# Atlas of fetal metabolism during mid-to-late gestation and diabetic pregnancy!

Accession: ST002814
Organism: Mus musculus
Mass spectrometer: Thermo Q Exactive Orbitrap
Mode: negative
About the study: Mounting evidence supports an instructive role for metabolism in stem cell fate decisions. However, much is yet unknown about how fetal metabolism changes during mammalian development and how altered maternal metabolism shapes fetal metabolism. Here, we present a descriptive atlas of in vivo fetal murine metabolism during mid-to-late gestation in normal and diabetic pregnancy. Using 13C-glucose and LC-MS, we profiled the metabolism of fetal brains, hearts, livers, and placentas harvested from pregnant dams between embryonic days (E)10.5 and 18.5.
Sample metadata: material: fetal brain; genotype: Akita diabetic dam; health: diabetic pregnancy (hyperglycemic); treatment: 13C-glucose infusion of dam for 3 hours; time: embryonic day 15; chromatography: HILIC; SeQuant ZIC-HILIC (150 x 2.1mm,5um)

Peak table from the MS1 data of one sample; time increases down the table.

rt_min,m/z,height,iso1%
0.33,166.0777,2.9e4,-
0.38,185.0281,2.8e4,-
0.49,182.8979,9.3e4,-
0.49,183.0302,5.9e4,-
0.61,166.0282,2.9e4,-
0.66,184.9306,3.2e4,-
0.72,165.9961,2.8e4,-
0.78,182.9381,6.3e4,-
0.78,182.9417,1.4e4,-
0.84,185.0253,3.2e4,-
0.89,182.9959,3.2e4,-
0.95,182.8983,9.3e4,-
0.95,184.9860,3.8e4,-
1.12,182.9551,8.8e4,-
1.12,184.9528,2.6e4,-
1.17,154.9456,1.7e4,-
1.17,182.9813,1.6e4,-
1.17,182.9237,1.4e4,-
1.23,167.0523,2.5e4,-
1.23,166.0602,2.3e4,-
1.34,569.2622,2.1e5,-
1.39,865.4989,2.4e5,-
1.39,832.5102,2.3e5,-
1.39,806.4940,2.1e5,59
1.39,760.5140,1.7e5,-
1.39,637.3053,1.1e5,-
1.44,485.2113,2.4e5,-
1.44,772.5257,2.4e5,62
1.44,722.5104,2.3e5,-
1.44,485.3595,1.9e5,-
1.44,789.5201,1.8e5,-
1.44,546.9348,1.7e5,-
1.44,367.3567,1.5e5,-
1.49,486.1767,2.7e5,-
1.49,892.5677,2.4e5,60
1.49,864.5362,2.3e5,54
1.49,255.2458,1.8e5,-
1.49,894.5811,1.8e5,-
1.49,428.2056,1.7e5,-
1.49,121.5717,1.4e5,-
